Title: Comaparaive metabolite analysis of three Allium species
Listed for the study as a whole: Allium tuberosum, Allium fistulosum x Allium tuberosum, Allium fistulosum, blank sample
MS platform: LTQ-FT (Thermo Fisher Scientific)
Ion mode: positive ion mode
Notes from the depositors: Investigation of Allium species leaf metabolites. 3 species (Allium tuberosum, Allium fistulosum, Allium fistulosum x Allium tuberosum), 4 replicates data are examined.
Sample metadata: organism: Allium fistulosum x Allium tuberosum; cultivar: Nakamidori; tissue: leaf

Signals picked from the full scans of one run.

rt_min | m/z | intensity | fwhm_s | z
39.94 | 235.181 | 4.5e5 | 15 | 1
40.00 | 520.340 | 2.5e5 | 11 | 1
40.03 | 655.390 | 1.9e5 | 11 | 1
40.09 | 315.094 | 6.9e5 | 13 | -
40.26 | 315.093 | 7.0e5 | 70 | -
40.39 | 235.181 | 4.9e5 | 22 | -
40.42 | 315.093 | 7.2e5 | 26 | 1
40.64 | 235.181 | 4.8e5 | 13 | 1
40.73 | 463.131 | 2.3e5 | 73 | 1
40.73 | 416.215 | 1.7e5 | 11 | -
40.79 | 315.093 | 7.7e5 | 37 | -
40.79 | 415.212 | 5.2e5 | 11 | 1
40.79 | 1023.489 | 3.1e5 | 14 | 1
40.79 | 432.239 | 1.9e5 | 11 | 1
40.79 | 846.445 | 1.5e5 | 11 | 1
40.79 | 790.244 | 1.3e5 | 11 | 1
40.82 | 235.181 | 5.3e5 | 20 | 1
40.88 | 463.131 | 2.4e5 | 26 | -
40.91 | 515.322 | 5.7e5 | 11 | 1
40.91 | 497.312 | 3.5e5 | 11 | 1
40.91 | 532.349 | 1.2e5 | 11 | 1
41.31 | 235.181 | 4.9e5 | 26 | -
41.34 | 273.112 | 1.7e5 | 11 | -
41.42 | 315.093 | 8.3e5 | 19 | -
41.42 | 235.181 | 5.4e5 | 15 | 1
41.42 | 463.131 | 2.8e5 | 19 | -
41.45 | 599.401 | 2.2e5 | 11 | -
41.48 | 599.411 | 1.1e6 | 11 | 1
41.50 | 454.293 | 1.9e5 | 11 | 1
41.53 | 515.322 | 1.5e5 | 10 | 1
41.70 | 317.139 | 3.6e5 | 13 | 1
41.70 | 925.414 | 1.6e5 | 13 | 1
41.73 | 235.181 | 5.5e5 | 26 | 1
41.76 | 496.340 | 2.3e5 | 13 | 1
41.79 | 235.181 | 5.0e5 | 7 | 1
41.82 | 315.093 | 8.4e5 | 21 | -
41.82 | 463.131 | 2.9e5 | 43 | -
41.88 | 315.094 | 8.2e5 | 8 | 1
41.95 | 316.096 | 1.7e5 | 39 | -
42.02 | 235.181 | 4.7e5 | 6 | -
42.05 | 315.094 | 7.6e5 | 8 | -
42.05 | 609.291 | 1.3e5 | 470 | -
42.19 | 1056.595 | 1.2e5 | 124 | -
42.22 | 316.093 | 1.8e5 | 30 | -
42.29 | 235.181 | 5.3e5 | 8 | -
42.32 | 315.093 | 7.8e5 | 15 | -
42.32 | 463.131 | 3.1e5 | 28 | 1
42.32 | 609.272 | 2.2e5 | 44 | -
42.35 | 599.411 | 1.8e5 | 13 | 1
42.38 | 235.181 | 5.5e5 | 25 | -
42.69 | 235.181 | 6.0e5 | 32 | 1
42.69 | 380.033 | 2.3e5 | 7 | -
42.75 | 235.181 | 5.3e5 | 12 | 1
42.94 | 583.415 | 4.1e6 | 13 | 1
42.94 | 463.131 | 3.2e5 | 22 | -
42.94 | 584.410 | 2.5e5 | 14 | 1
43.01 | 376.039 | 6.7e5 | 10 | -
43.01 | 235.181 | 6.2e5 | 13 | -
43.01 | 380.034 | 2.2e5 | 13 | -
43.16 | 390.112 | 1.3e5 | 21 | -
43.37 | 1137.343 | 2.5e5 | 43 | 3
43.43 | 380.033 | 2.5e5 | 54 | -
43.46 | 463.131 | 3.6e5 | 37 | -
43.46 | 621.262 | 1.9e5 | 78 | 1
43.49 | 235.181 | 6.1e5 | 7 | -
43.49 | 1137.008 | 1.3e5 | 52 | -
43.49 | 390.112 | 1.2e5 | 27 | -
43.52 | 1241.540 | 4.5e5 | 59 | 1
43.52 | 1138.011 | 1.8e5 | 47 | -
43.55 | 621.272 | 1.2e6 | 79 | 1
43.94 | 235.181 | 5.9e5 | 7 | 1
44.26 | 376.040 | 6.9e5 | 11 | -
44.29 | 389.112 | 4.7e5 | 308 | 1
44.35 | 235.181 | 5.9e5 | 7 | -
44.41 | 390.112 | 1.4e5 | 14 | -
44.59 | 235.181 | 7.0e5 | 39 | -
44.59 | 380.033 | 2.5e5 | 52 | -
44.66 | 235.181 | 6.7e5 | 8 | -
44.75 | 463.131 | 4.2e5 | 97 | -
44.75 | 380.033 | 2.5e5 | 8 | -
44.82 | 389.112 | 4.9e5 | 32 | 1
45.01 | 235.181 | 6.7e5 | 8 | 1
45.10 | 390.112 | 1.5e5 | 29 | -
45.13 | 932.634 | 1.7e5 | 84 | 1
45.17 | 915.607 | 2.4e5 | 92 | 1
45.20 | 592.503 | 1.3e5 | 83 | -
45.23 | 754.557 | 2.2e5 | 88 | -
45.29 | 591.500 | 3.5e5 | 87 | -
45.36 | 389.112 | 4.8e5 | 36 | -
45.36 | 753.554 | 4.2e5 | 94 | -
45.42 | 380.034 | 2.6e5 | 13 | -
45.42 | 601.427 | 1.8e5 | 11 | 1
45.54 | 390.112 | 1.5e5 | 34 | -
45.61 | 235.181 | 5.9e5 | 8 | -
45.73 | 379.039 | 1.3e5 | 24 | 1
45.76 | 235.181 | 7.7e5 | 20 | 1
45.79 | 376.038 | 9.2e5 | 22 | 1
45.91 | 389.112 | 5.3e5 | 15 | 1
45.94 | 955.623 | 1.3e5 | 95 | -
45.97 | 376.039 | 9.0e5 | 9 | 1
45.97 | 235.181 | 6.9e5 | 13 | -
46.10 | 376.039 | 9.2e5 | 7 | -
46.10 | 380.033 | 3.2e5 | 27 | -
46.10 | 758.572 | 3.2e5 | 208 | 1
46.10 | 954.619 | 2.3e5 | 97 | -
46.10 | 939.600 | 1.7e5 | 78 | 1
46.13 | 937.569 | 1.2e5 | 79 | 1
46.16 | 614.488 | 7.5e5 | 82 | -
46.19 | 775.539 | 1.3e6 | 80 | 1
46.19 | 937.593 | 9.3e5 | 79 | 1
46.19 | 613.474 | 3.2e5 | 77 | 1
46.19 | 390.112 | 1.6e5 | 47 | 1
46.19 | 674.442 | 1.2e5 | 15 | 1
46.22 | 376.039 | 8.7e5 | 20 | -
46.22 | 1101.703 | 1.6e5 | 97 | -
46.25 | 235.181 | 6.2e5 | 15 | 1
46.25 | 775.522 | 1.7e5 | 73 | 1
46.25 | 654.512 | 1.3e5 | 73 | -
46.28 | 613.485 | 1.8e6 | 78 | -
46.31 | 615.492 | 1.4e5 | 73 | -
46.31 | 1118.731 | 1.3e5 | 77 | 1
46.34 | 968.637 | 1.2e5 | 40 | 1
46.49 | 235.181 | 6.3e5 | 13 | -
46.49 | 389.112 | 5.4e5 | 22 | -
46.58 | 380.033 | 2.9e5 | 42 | 1
46.64 | 235.181 | 6.8e5 | 5 | 1
46.64 | 379.040 | 1.3e5 | 9 | 1
46.70 | 583.417 | 1.6e5 | 11 | 1
46.70 | 601.427 | 1.3e5 | 13 | 1
46.83 | 235.181 | 7.2e5 | 7 | 1
47.07 | 235.181 | 7.7e5 | 13 | -
47.07 | 380.034 | 2.6e5 | 21 | -
47.17 | 235.181 | 7.5e5 | 33 | 1
47.23 | 379.040 | 1.2e5 | 26 | -
47.42 | 662.441 | 1.4e5 | 14 | 1
47.45 | 235.181 | 8.4e5 | 24 | 1
47.51 | 235.181 | 7.2e5 | 7 | 1
47.56 | 380.033 | 2.6e5 | 12 | -
47.59 | 463.132 | 5.3e5 | 320 | -
47.65 | 235.181 | 7.8e5 | 7 | 1
47.70 | 376.039 | 7.7e5 | 22 | -
47.76 | 464.131 | 1.5e5 | 314 | 1
47.84 | 601.416 | 1.3e5 | 49 | 1
47.90 | 380.034 | 2.5e5 | 8 | 1
47.93 | 235.181 | 8.2e5 | 35 | 1
47.95 | 376.040 | 7.0e5 | 10 | -
47.95 | 601.427 | 6.5e5 | 53 | 1
48.09 | 235.181 | 7.6e5 | 7 | -
48.09 | 376.040 | 7.2e5 | 12 | -
48.26 | 537.151 | 2.2e5 | 570 | -
48.34 | 235.181 | 7.8e5 | 8 | -
48.47 | 235.181 | 7.7e5 | 6 | 1
48.47 | 378.037 | 6.4e5 | 8 | -
48.52 | 235.181 | 8.4e5 | 23 | 1
48.57 | 380.033 | 2.5e5 | 19 | -
48.77 | 376.039 | 8.1e5 | 39 | 1
48.77 | 380.033 | 2.5e5 | 15 | 1
48.77 | 464.132 | 1.5e5 | 155 | -
48.85 | 235.181 | 8.4e5 | 14 | 1
48.87 | 780.556 | 2.3e6 | 118 | 1
48.87 | 650.442 | 1.8e5 | 15 | 1
48.90 | 780.575 | 1.2e5 | 128 | -
49.02 | 782.564 | 2.7e5 | 115 | -
49.17 | 235.181 | 8.5e5 | 18 | -
49.22 | 235.181 | 8.0e5 | 8 | -
49.22 | 702.474 | 2.0e5 | 15 | 1
49.22 | 1388.840 | 1.4e5 | 125 | 1
49.25 | 660.426 | 1.8e5 | 16 | 1
49.32 | 716.526 | 1.2e5 | 165 | -
49.37 | 235.181 | 7.9e5 | 6 | 1
49.45 | 235.181 | 8.5e5 | 15 | 1
49.47 | 380.033 | 2.6e5 | 48 | -
49.52 | 235.181 | 8.1e5 | 7 | -
49.59 | 601.428 | 8.2e5 | 26 | 1
49.59 | 599.412 | 1.9e5 | 44 | 1
49.71 | 378.036 | 6.8e5 | 13 | 1
49.76 | 235.181 | 9.2e5 | 6 | -
49.76 | 376.039 | 8.1e5 | 41 | -
49.81 | 235.181 | 8.6e5 | 19 | -
49.93 | 236.184 | 1.4e5 | 22 | -
49.96 | 380.033 | 2.5e5 | 28 | -
50.04 | 1139.661 | 3.2e5 | 342 | -
50.06 | 235.181 | 8.6e5 | 6 | -
50.06 | 376.039 | 7.9e5 | 8 | -
50.06 | 379.039 | 1.2e5 | 20 | -
50.16 | 235.181 | 9.0e5 | 11 | -
50.16 | 1140.664 | 2.0e5 | 340 | -
50.19 | 376.039 | 7.8e5 | 9 | -
50.36 | 376.039 | 7.9e5 | 9 | -
50.39 | 235.181 | 8.7e5 | 14 | -
50.39 | 601.428 | 2.1e5 | 26 | 1
50.57 | 235.181 | 8.5e5 | 11 | 1
50.57 | 379.039 | 1.2e5 | 6 | -
50.59 | 609.294 | 1.3e5 | 37 | 1
50.64 | 376.039 | 8.0e5 | 11 | 1
50.70 | 380.033 | 2.7e5 | 32 | -
50.88 | 235.181 | 9.5e5 | 29 | -
50.88 | 376.039 | 8.3e5 | 14 | -
50.88 | 379.040 | 1.3e5 | 33 | -
51.09 | 235.181 | 9.3e5 | 5 | 1
